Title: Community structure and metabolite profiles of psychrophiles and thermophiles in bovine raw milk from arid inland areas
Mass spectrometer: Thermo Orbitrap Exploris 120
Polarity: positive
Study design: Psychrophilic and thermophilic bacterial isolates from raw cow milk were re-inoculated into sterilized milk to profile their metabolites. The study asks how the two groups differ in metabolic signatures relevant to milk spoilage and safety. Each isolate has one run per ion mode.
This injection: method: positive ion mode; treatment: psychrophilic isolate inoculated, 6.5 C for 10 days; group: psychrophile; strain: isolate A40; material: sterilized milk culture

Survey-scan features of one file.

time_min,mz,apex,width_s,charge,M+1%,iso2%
0.71,486.867,8.7e4,1,-,-,-
0.71,434.853,8.6e4,3,-,-,-
0.71,402.903,8.4e4,2,-,-,-
0.71,334.916,7.4e4,1,-,-,-
0.71,315.881,7.3e4,3,-,-,-
0.71,146.165,6.3e4,9,-,-,-
0.71,282.905,6.0e4,2,-,-,-
0.71,389.872,4.6e4,1,-,-,-
0.72,152.947,3.5e5,2,-,-,-
0.72,544.895,2.1e5,2,1,28,-
0.72,204.957,1.9e5,1,-,-,-
0.72,277.911,9.6e4,3,-,-,-
0.72,473.837,8.0e4,1,-,-,-
0.72,355.874,7.1e4,3,-,-,-
0.72,141.072,6.8e4,3,-,-,-
0.72,570.828,6.4e4,2,-,-,-
0.72,541.825,6.1e4,3,-,-,-
0.72,609.812,5.5e4,1,-,-,-
0.72,250.178,4.7e4,6,-,-,-
0.72,193.974,4.6e4,1,-,-,-
0.72,689.159,4.4e4,3,-,-,-
0.72,450.825,4.3e4,4,-,-,-
0.72,706.802,4.2e4,1,-,-,-
0.72,628.860,3.6e5,2,-,-,-
0.72,408.920,3.6e5,2,1,19,-
0.72,696.847,3.3e5,2,1,16,-
0.72,185.115,2.9e5,5,1,12,-
0.72,340.932,2.9e5,2,1,17,-
0.72,764.835,2.8e5,2,1,24,-
0.72,476.908,2.7e5,2,1,25,-
0.72,900.810,2.3e5,1,1,19,-
0.72,832.822,2.3e5,2,1,25,-
0.72,612.883,2.1e5,2,-,-,-
0.72,246.110,1.6e5,3,-,-,-
0.72,767.843,1.6e5,1,-,-,-
0.72,680.870,1.6e5,2,1,33,-
0.72,748.857,1.4e5,1,-,-,-
0.72,308.890,1.4e5,3,-,-,-
0.72,835.831,1.3e5,2,-,-,-
0.72,816.845,1.3e5,1,-,-,-
0.72,843.818,1.3e5,1,-,-,-
0.72,173.079,1.1e5,6,-,-,-
0.72,733.849,1.1e5,1,-,-,-
0.72,307.892,1.1e5,2,-,-,-
0.72,168.920,8.2e4,3,-,-,-
0.72,217.105,7.7e4,6,-,-,-
0.72,884.833,7.5e4,1,-,-,-
0.72,376.878,7.2e4,2,-,-,-
0.72,170.958,7.1e4,2,-,-,-
0.72,321.897,6.7e4,3,-,-,-
0.72,502.841,6.7e4,2,-,-,-
0.72,244.095,6.6e4,3,-,-,-
0.72,631.868,6.5e4,1,-,-,-
0.72,360.863,5.2e4,2,-,-,-
0.72,625.786,4.8e4,3,-,-,-
0.72,589.853,4.7e4,2,-,-,-
0.72,213.110,4.4e4,4,-,-,-
0.72,962.781,4.2e4,2,-,-,-
0.72,249.915,4.2e4,4,-,-,-
0.72,940.822,3.5e5,1,-,-,-
0.72,236.907,3.0e5,3,-,-,-
0.72,780.808,2.9e5,2,1,17,30
0.72,389.885,2.7e5,2,-,-,-
0.72,479.854,2.7e5,2,-,-,-
0.72,621.842,2.6e5,2,1,24,-
0.72,361.890,2.6e5,3,1,17,-
0.72,553.855,2.5e5,3,-,-,-
0.72,848.795,2.3e5,2,1,16,34
0.72,812.833,2.3e5,1,-,-,-
0.72,615.830,2.1e5,2,-,-,-
0.72,600.884,2.1e5,1,-,-,-
0.72,252.877,2.0e5,2,-,-,-
0.72,456.840,1.9e5,2,-,-,-
0.72,771.352,1.9e5,1,-,-,-
0.72,805.348,1.8e5,1,-,-,-
0.72,916.782,1.8e5,2,1,29,41
0.72,703.365,1.7e5,1,-,-,-
0.72,676.857,1.7e5,1,-,-,-
0.72,669.372,1.7e5,1,-,-,-
0.72,757.817,1.6e5,2,1,43,-
0.72,710.852,1.6e5,1,-,-,-
0.72,547.842,1.6e5,2,-,-,-
0.72,737.359,1.4e5,1,2,53,-
0.72,699.855,1.4e5,1,-,-,-
0.72,907.329,1.4e5,1,2,153,-
0.72,238.908,1.4e5,3,-,-,-
0.72,893.792,1.3e5,2,1,46,-
0.72,775.829,1.3e5,1,-,-,-
0.72,801.837,1.2e5,1,-,-,-
0.72,618.903,1.2e5,2,-,-,-
0.72,873.335,1.2e5,1,-,-,-
0.72,482.928,1.2e5,2,-,-,-
0.72,809.824,1.2e5,1,1,50,-
0.72,903.818,1.2e5,1,-,-,-
0.72,984.769,1.2e5,2,-,-,-
0.72,979.793,1.1e5,1,-,-,-
0.72,911.805,1.1e5,1,-,-,-
0.72,359.241,1.1e5,4,-,-,-
0.72,877.811,1.1e5,2,1,55,-
0.72,869.825,1.1e5,2,-,-,-
0.72,832.321,1.0e5,2,-,-,-
0.72,312.082,1.0e5,3,-,-,-
0.72,635.378,1.0e5,1,-,-,-
0.72,314.098,1.0e5,2,-,-,-
0.72,945.799,1.0e5,1,-,-,-
0.72,749.821,9.9e4,1,-,-,-
0.72,665.861,9.7e4,1,-,-,-
0.72,317.903,9.5e4,3,-,-,-
0.72,941.324,9.4e4,2,-,-,-
0.72,457.874,9.2e4,2,-,-,-
0.72,420.886,9.0e4,2,-,-,-
0.72,968.299,8.5e4,1,2,180,-
0.72,754.878,8.0e4,2,-,-,-
0.72,952.821,7.6e4,1,-,-,-
0.72,937.813,7.4e4,1,-,-,-
0.72,729.821,7.2e4,2,-,-,-
0.72,691.867,7.1e4,1,-,-,-
0.72,900.310,6.8e4,1,-,-,-
0.72,488.873,6.7e4,2,-,-,-
0.72,751.804,6.5e4,2,-,-,-
0.72,692.835,6.5e4,2,-,-,-
0.72,616.141,6.2e4,2,1,46,-
0.72,343.879,5.9e4,2,-,-,-
0.72,885.796,5.9e4,2,-,-,-
0.72,934.304,5.9e4,1,-,-,-
0.72,557.798,5.9e4,3,-,-,-
0.72,352.898,5.7e4,2,-,-,-
0.72,890.852,5.6e4,1,-,-,-
0.72,797.809,5.5e4,2,-,-,-
0.72,933.783,5.4e4,1,-,-,-
0.72,251.915,5.4e4,4,-,-,-
0.72,164.921,5.3e4,3,-,-,-
0.72,661.833,5.3e4,2,-,-,-
0.72,438.875,5.2e4,2,-,-,-
0.72,887.780,5.1e4,2,-,-,-
0.72,720.835,4.7e4,1,-,-,-
0.72,481.874,4.5e4,1,-,-,-
0.72,279.909,4.5e4,2,-,-,-
0.72,453.878,4.3e4,2,-,-,-
0.72,760.821,4.2e4,2,-,-,-
0.73,644.833,3.5e5,2,-,-,-
0.73,718.838,3.3e5,2,-,-,-
0.73,712.820,3.2e5,2,1,21,37
0.73,786.826,3.1e5,2,-,-,-
0.73,411.867,2.8e5,2,-,-,-
0.73,417.880,2.7e5,2,-,-,-
0.73,184.889,2.6e5,3,-,-,-
0.73,320.864,2.6e5,2,-,-,-
0.73,744.845,2.5e5,1,-,-,-
0.73,854.814,2.5e5,2,-,-,-
0.73,922.802,2.4e5,2,-,-,-
0.73,778.839,2.2e5,1,-,-,-
0.73,310.914,2.1e5,2,-,-,-
0.73,880.821,1.9e5,1,-,-,-
0.73,524.828,1.8e5,2,-,-,-
0.73,414.941,1.7e5,2,-,-,-
0.73,106.951,1.7e5,2,-,-,-
0.73,846.828,1.6e5,1,-,-,-
0.73,839.341,1.6e5,1,-,-,-
0.73,825.804,1.6e5,2,1,35,-
0.73,914.815,1.5e5,1,-,-,-
0.73,210.978,1.4e5,2,-,-,-
0.73,689.830,1.4e5,2,1,47,-
0.73,592.816,1.4e5,2,-,-,-
0.73,990.789,1.4e5,1,-,-,-
0.73,686.891,1.3e5,1,-,-,-
0.73,948.808,1.2e5,1,-,-,-
0.73,646.833,1.2e5,2,1,51,53
0.73,660.803,1.1e5,2,-,-,-
0.73,196.962,1.1e5,3,-,-,-
0.73,193.131,1.1e5,4,-,-,-
0.73,741.835,9.9e4,2,-,-,-
0.73,728.791,9.8e4,2,-,-,-
0.73,796.778,9.8e4,2,-,-,-
0.73,346.953,9.7e4,1,-,-,-
0.73,822.867,9.6e4,1,-,-,-
0.73,216.923,9.6e4,3,-,-,-
0.73,444.865,8.9e4,2,-,-,-
0.73,982.802,8.9e4,1,-,-,-
0.73,302.899,8.9e4,3,-,-,-
0.73,798.329,8.8e4,1,-,-,-
0.73,261.131,8.4e4,3,-,-,-
0.73,707.842,8.1e4,1,-,-,-
0.73,919.789,7.9e4,1,-,-,-
0.73,624.848,7.8e4,2,-,-,-
0.73,783.813,7.8e4,2,-,-,-
0.73,851.801,7.6e4,2,1,75,-
0.73,975.316,7.6e4,1,-,-,-
0.73,345.898,7.4e4,2,-,-,-
0.73,615.141,7.3e4,2,-,-,-
0.73,847.327,6.8e4,1,-,-,-
0.73,556.860,6.6e4,2,-,-,-
0.73,673.849,6.5e4,2,-,-,-
0.73,393.298,6.5e4,6,-,-,-
0.73,541.122,6.4e4,1,-,-,-
0.73,932.753,6.1e4,1,-,-,-
0.73,716.820,5.9e4,2,-,-,-
0.73,745.347,5.7e4,1,-,-,-
0.73,819.792,5.6e4,2,-,-,-
0.73,580.841,5.6e4,2,-,-,-
